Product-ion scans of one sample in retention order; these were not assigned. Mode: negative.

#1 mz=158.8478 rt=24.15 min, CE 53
Peak m/z | INTENSITY
---: | ---:
53.521 | 76
61.222 | 60
67.866 | 61
82.664 | 74
158.849 | 100

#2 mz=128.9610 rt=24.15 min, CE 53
Peak m/z | INTENSITY
---: | ---:
56.059 | 12
60.070 | 14
84.944 | 100
91.992 | 18
103.892 | 13
114.905 | 14

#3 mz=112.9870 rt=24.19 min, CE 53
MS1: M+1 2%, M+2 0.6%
Peak m/z | INTENSITY
---: | ---:
68.996 | 100
72.915 | 1
103.953 | 1
112.987 | 4

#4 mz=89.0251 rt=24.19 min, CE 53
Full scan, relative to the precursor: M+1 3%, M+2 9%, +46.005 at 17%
Peak m/z | INTENSITY
---: | ---:
62.159 | 2
71.014 | 2
74.203 | 2
89.025 | 100

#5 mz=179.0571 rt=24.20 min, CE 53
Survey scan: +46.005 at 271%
Peak m/z | INTENSITY
---: | ---:
56.686 | 36
59.014 | 100
66.212 | 44
73.585 | 43
84.991 | 58
91.990 | 51

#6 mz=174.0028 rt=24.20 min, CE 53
Peak m/z | INTENSITY
---: | ---:
60.019 | 9
61.988 | 100
91.992 | 22
133.018 | 10
164.120 | 10

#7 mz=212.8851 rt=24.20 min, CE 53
Peak m/z | INTENSITY
---: | ---:
60.903 | 12
61.988 | 73
64.922 | 11
89.913 | 13
91.991 | 21
92.990 | 13
120.900 | 100
199.130 | 13

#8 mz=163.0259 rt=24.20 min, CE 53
Peak m/z | INTENSITY
---: | ---:
54.480 | 20
61.988 | 100
156.456 | 27
158.152 | 25

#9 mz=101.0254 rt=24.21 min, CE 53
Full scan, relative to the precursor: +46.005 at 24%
Peak m/z | INTENSITY
---: | ---:
60.053 | 44
84.927 | 38
91.099 | 37
91.992 | 100

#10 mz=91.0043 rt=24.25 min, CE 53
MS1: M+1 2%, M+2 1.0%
Peak m/z | INTENSITY
---: | ---:
59.278 | 78
65.314 | 100
85.009 | 75

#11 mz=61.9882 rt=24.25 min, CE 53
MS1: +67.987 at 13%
Peak m/z | INTENSITY
---: | ---:
61.988 | 100

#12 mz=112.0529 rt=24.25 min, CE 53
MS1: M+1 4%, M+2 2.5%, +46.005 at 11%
Peak m/z | INTENSITY
---: | ---:
53.010 | 5
59.601 | 5
72.705 | 6
73.429 | 5
86.754 | 6
95.461 | 6
98.256 | 6
100.650 | 5
104.550 | 6
112.053 | 100

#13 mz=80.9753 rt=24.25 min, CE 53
Peak m/z | INTENSITY
---: | ---:
52.363 | 89
54.927 | 98
75.582 | 100

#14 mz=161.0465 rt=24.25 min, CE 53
Peak m/z | INTENSITY
---: | ---:
59.014 | 100
73.030 | 61
106.014 | 46
115.984 | 45
118.112 | 49
128.165 | 51

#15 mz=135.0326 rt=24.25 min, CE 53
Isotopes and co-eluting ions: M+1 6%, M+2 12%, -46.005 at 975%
Peak m/z | INTENSITY
---: | ---:
65.015 | 50
66.010 | 20
78.885 | 11
89.025 | 37
91.991 | 14
92.026 | 100
135.033 | 76

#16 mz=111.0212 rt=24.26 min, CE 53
Peak m/z | INTENSITY
---: | ---:
78.959 | 68
96.953 | 63
106.065 | 56
111.022 | 100

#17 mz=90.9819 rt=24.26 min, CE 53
Peak m/z | INTENSITY
---: | ---:
59.985 | 100
64.647 | 80

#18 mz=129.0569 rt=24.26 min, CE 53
Peak m/z | INTENSITY
---: | ---:
67.255 | 14
71.677 | 14
84.944 | 100
88.069 | 16
91.990 | 15

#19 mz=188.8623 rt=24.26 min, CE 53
Peak m/z | INTENSITY
---: | ---:
61.988 | 100
62.985 | 10
98.872 | 10
142.870 | 20
160.881 | 15
164.798 | 11

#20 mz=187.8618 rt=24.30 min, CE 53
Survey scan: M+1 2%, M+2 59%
Peak m/z | INTENSITY
---: | ---:
61.988 | 100
141.869 | 67
159.880 | 38
187.862 | 6

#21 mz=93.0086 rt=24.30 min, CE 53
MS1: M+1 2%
Peak m/z | INTENSITY
---: | ---:
86.517 | 77
87.359 | 100
93.011 | 98

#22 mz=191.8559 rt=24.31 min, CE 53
Peak m/z | INTENSITY
---: | ---:
61.988 | 100
83.939 | 5
105.080 | 5
145.864 | 51
163.874 | 26

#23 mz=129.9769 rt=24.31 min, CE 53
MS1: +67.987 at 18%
Peak m/z | INTENSITY
---: | ---:
51.564 | 2
54.022 | 2
59.596 | 2
61.988 | 100
81.615 | 2
91.990 | 3
97.163 | 2

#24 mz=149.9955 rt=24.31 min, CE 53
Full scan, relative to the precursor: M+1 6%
Peak m/z | INTENSITY
---: | ---:
50.039 | 51
63.043 | 61
91.988 | 70
91.993 | 100
137.982 | 69

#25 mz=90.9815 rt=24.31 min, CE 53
Peak m/z | INTENSITY
---: | ---:
50.807 | 94
63.510 | 100

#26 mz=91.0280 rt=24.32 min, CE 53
Peak m/z | INTENSITY
---: | ---:
51.245 | 76
60.175 | 100

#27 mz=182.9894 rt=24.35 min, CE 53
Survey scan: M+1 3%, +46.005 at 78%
Peak m/z | INTENSITY
---: | ---:
68.996 | 100
112.987 | 26

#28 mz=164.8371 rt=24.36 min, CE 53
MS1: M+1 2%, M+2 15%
Peak m/z | INTENSITY
---: | ---:
55.932 | 6
78.960 | 11
91.989 | 10
152.997 | 9
164.837 | 100

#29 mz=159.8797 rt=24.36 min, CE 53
Peak m/z | INTENSITY
---: | ---:
55.325 | 10
59.627 | 10
60.658 | 10
61.988 | 88
69.621 | 10
73.807 | 11
77.678 | 11
78.153 | 13
79.835 | 10
95.851 | 12
117.366 | 11
122.301 | 12
141.869 | 100
159.880 | 59

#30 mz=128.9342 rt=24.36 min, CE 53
Peak m/z | INTENSITY
---: | ---:
50.070 | 14
58.713 | 14
67.516 | 12
70.604 | 15
78.054 | 16
84.944 | 100
124.692 | 20

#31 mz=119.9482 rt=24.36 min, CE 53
Peak m/z | INTENSITY
---: | ---:
61.988 | 100
69.046 | 4
73.017 | 3
73.886 | 4
87.954 | 4

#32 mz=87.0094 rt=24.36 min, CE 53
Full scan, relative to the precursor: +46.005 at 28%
Peak m/z | INTENSITY
---: | ---:
50.706 | 61
51.611 | 63
55.446 | 68
58.378 | 72
67.165 | 95
84.274 | 83
87.009 | 100

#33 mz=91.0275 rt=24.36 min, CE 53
Peak m/z | INTENSITY
---: | ---:
67.408 | 88
76.076 | 92
79.946 | 100

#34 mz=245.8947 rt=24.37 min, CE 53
Peak m/z | INTENSITY
---: | ---:
61.988 | 100
89.092 | 2
132.942 | 1
140.181 | 2

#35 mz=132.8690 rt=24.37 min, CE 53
Peak m/z | INTENSITY
---: | ---:
68.996 | 50
73.993 | 11
89.063 | 12
91.992 | 17
132.869 | 100

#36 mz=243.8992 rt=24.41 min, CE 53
Peak m/z | INTENSITY
---: | ---:
61.988 | 100
69.661 | 2
80.469 | 2
86.452 | 2
89.926 | 4
92.275 | 2
126.484 | 2
138.736 | 2
219.735 | 2
229.572 | 2
243.901 | 4

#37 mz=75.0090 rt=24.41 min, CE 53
Peak m/z | INTENSITY
---: | ---:
63.707 | 8
68.675 | 9
69.196 | 8
75.009 | 100

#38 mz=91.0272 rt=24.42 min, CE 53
Peak m/z | INTENSITY
---: | ---:
57.618 | 79
65.719 | 87
81.495 | 100

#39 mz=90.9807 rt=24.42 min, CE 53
Peak m/z | INTENSITY
---: | ---:
61.313 | 87
76.625 | 91
77.479 | 100
82.488 | 94

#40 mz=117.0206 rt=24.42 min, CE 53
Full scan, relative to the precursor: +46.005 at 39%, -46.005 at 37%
Peak m/z | INTENSITY
---: | ---:
68.395 | 13
73.030 | 100
81.276 | 16
99.927 | 21
117.021 | 30

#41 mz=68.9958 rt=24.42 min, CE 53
Peak m/z | INTENSITY
---: | ---:
69.010 | 100

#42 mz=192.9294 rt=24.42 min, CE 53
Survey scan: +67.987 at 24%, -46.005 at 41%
Peak m/z | INTENSITY
---: | ---:
58.070 | 35
61.988 | 39
89.926 | 62
90.934 | 85
91.990 | 100
91.995 | 50
143.993 | 40

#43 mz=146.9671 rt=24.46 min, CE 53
Peak m/z | INTENSITY
---: | ---:
61.988 | 100

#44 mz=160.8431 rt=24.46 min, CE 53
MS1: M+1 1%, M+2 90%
Peak m/z | INTENSITY
---: | ---:
73.030 | 4
91.989 | 4
96.063 | 3
108.044 | 3
160.843 | 100

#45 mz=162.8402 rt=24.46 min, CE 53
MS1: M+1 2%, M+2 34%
Peak m/z | INTENSITY
---: | ---:
61.988 | 15
94.828 | 2
107.558 | 3
119.184 | 3
155.391 | 3
162.840 | 100

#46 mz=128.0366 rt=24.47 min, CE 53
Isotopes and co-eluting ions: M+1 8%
Peak m/z | INTENSITY
---: | ---:
91.989 | 21
91.994 | 17
100.082 | 16
128.037 | 100

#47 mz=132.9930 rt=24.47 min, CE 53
Peak m/z | INTENSITY
---: | ---:
68.996 | 100
71.014 | 19
86.121 | 19
91.990 | 24
101.058 | 17
102.989 | 19

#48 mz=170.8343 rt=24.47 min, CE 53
Peak m/z | INTENSITY
---: | ---:
61.989 | 48
113.071 | 42
126.883 | 100
170.834 | 42

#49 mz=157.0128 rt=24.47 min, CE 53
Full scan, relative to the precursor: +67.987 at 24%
Peak m/z | INTENSITY
---: | ---:
59.874 | 20
88.015 | 23
88.647 | 21
89.025 | 100
91.991 | 31
118.531 | 24

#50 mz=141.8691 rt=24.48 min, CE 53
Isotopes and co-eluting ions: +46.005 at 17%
Peak m/z | INTENSITY
---: | ---:
53.595 | 27
55.363 | 30
59.869 | 36
65.505 | 37
65.922 | 37
80.732 | 34
91.991 | 100

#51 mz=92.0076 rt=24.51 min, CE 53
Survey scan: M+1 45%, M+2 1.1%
Peak m/z | INTENSITY
---: | ---:
52.317 | 94
61.768 | 93
65.680 | 96
86.492 | 100

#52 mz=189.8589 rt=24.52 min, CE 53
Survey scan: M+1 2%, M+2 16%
Peak m/z | INTENSITY
---: | ---:
61.988 | 100
91.993 | 1
141.855 | 1
143.866 | 62
161.877 | 43
189.859 | 5

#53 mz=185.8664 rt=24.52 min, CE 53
Peak m/z | INTENSITY
---: | ---:
61.988 | 100
88.005 | 7
139.874 | 61
157.885 | 41

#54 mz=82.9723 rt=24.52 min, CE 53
Peak m/z | INTENSITY
---: | ---:
53.007 | 100

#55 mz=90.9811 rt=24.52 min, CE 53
Peak m/z | INTENSITY
---: | ---:
50.504 | 86
56.975 | 92
57.830 | 86
60.324 | 78
60.328 | 88
62.730 | 91
70.637 | 100
75.027 | 88

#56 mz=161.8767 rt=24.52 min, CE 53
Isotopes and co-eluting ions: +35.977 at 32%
Peak m/z | INTENSITY
---: | ---:
91.989 | 17
91.994 | 19
143.867 | 100
161.877 | 68

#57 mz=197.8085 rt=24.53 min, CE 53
Peak m/z | INTENSITY
---: | ---:
61.988 | 100
86.738 | 4
91.993 | 5
92.776 | 5
128.440 | 5
140.345 | 5

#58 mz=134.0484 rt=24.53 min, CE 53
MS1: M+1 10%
Peak m/z | INTENSITY
---: | ---:
66.093 | 19
67.028 | 19
89.062 | 24
91.993 | 31
92.026 | 56
107.038 | 69
134.049 | 100

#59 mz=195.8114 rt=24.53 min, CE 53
Peak m/z | INTENSITY
---: | ---:
50.935 | 10
51.027 | 9
61.988 | 100
85.952 | 11
91.989 | 18
91.995 | 16

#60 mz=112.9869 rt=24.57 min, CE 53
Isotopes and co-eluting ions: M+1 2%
Peak m/z | INTENSITY
---: | ---:
68.996 | 100
112.987 | 4

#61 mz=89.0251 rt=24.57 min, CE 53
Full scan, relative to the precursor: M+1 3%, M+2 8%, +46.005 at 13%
Peak m/z | INTENSITY
---: | ---:
59.278 | 2
62.112 | 2
69.449 | 2
71.014 | 4
83.800 | 2
89.025 | 100

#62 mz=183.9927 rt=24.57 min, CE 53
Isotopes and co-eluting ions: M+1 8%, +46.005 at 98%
Peak m/z | INTENSITY
---: | ---:
57.957 | 7
57.976 | 19
68.996 | 100
69.999 | 42
91.990 | 14
103.882 | 7
112.987 | 10
113.990 | 16
126.094 | 8
178.016 | 8

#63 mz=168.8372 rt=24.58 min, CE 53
Peak m/z | INTENSITY
---: | ---:
52.628 | 54
53.778 | 51
73.430 | 70
82.269 | 67
109.692 | 65
122.896 | 100
163.525 | 67
168.838 | 95

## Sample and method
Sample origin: Mus musculus
Instrument: Thermo Q Exactive Orbitrap
Study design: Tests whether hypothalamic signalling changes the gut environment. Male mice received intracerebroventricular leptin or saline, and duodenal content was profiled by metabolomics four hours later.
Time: 4 h after injection
Material: duodenum intestinal content
Treatment: vehicle (saline)
This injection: sample source: Intestinal content; treatment group: Vehicle
Data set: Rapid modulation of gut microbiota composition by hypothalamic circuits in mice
